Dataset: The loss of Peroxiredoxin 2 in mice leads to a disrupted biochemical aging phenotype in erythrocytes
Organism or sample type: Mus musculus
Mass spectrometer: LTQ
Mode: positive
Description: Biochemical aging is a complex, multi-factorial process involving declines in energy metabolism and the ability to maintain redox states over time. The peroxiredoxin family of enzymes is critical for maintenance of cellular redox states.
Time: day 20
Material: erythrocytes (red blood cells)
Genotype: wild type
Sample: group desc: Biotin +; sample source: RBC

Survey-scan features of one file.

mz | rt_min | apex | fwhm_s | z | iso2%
739.2 | 4.74 | 3.4e4 | 2 | - | -
600.2 | 4.74 | 3.3e4 | 2 | - | -
589.4 | 4.74 | 2.5e4 | 3 | - | -
470.3 | 4.74 | 1.4e4 | 4 | - | -
421.2 | 4.74 | 1.0e4 | 14 | - | -
760.1 | 4.75 | 7.1e4 | 2 | - | -
618.1 | 4.75 | 6.8e4 | 2 | - | -
489.3 | 4.75 | 5.9e4 | 2 | 1 | 11
755.9 | 4.75 | 3.8e4 | 2 | - | -
614.7 | 4.75 | 2.6e4 | 3 | - | -
767.8 | 4.75 | 1.8e4 | 3 | - | -
377.2 | 4.75 | 1.7e4 | 3 | 1 | -
466.9 | 4.75 | 1.5e4 | 2 | - | -
425.6 | 4.75 | 1.4e4 | 2 | - | -
504.3 | 4.75 | 1.0e4 | 2 | - | -
771.1 | 4.76 | 8.2e4 | 2 | - | -
617.2 | 4.76 | 7.7e4 | 2 | - | -
610.3 | 4.76 | 6.9e4 | 2 | - | -
625.9 | 4.76 | 6.7e4 | 2 | - | -
606.9 | 4.76 | 5.4e4 | 2 | - | -
762.6 | 4.76 | 4.0e4 | 2 | - | -
758.1 | 4.76 | 3.9e4 | 2 | - | -
773.0 | 4.76 | 3.0e4 | 2 | - | -
754.0 | 4.76 | 2.1e4 | 2 | - | -
766.5 | 4.76 | 1.5e4 | 2 | - | -
506.3 | 4.76 | 1.4e4 | 2 | - | -
388.4 | 4.76 | 1.2e4 | 9 | - | -
782.2 | 4.76 | 8.2e4 | 2 | 1 | -
627.8 | 4.76 | 8.1e4 | 2 | - | -
626.7 | 4.76 | 6.0e4 | 2 | - | -
410.8 | 4.76 | 5.8e4 | 6 | - | -
619.0 | 4.76 | 5.7e4 | 2 | - | -
615.7 | 4.76 | 4.7e4 | 3 | - | -
778.0 | 4.76 | 3.9e4 | 2 | - | -
624.5 | 4.76 | 3.4e4 | 2 | - | -
765.2 | 4.76 | 1.6e4 | 2 | - | -
517.1 | 4.76 | 1.3e4 | 2 | - | -
518.3 | 4.76 | 1.2e4 | 2 | - | -
513.0 | 4.76 | 1.0e4 | 3 | - | -
535.5 | 4.77 | 7.5e4 | 3 | - | -
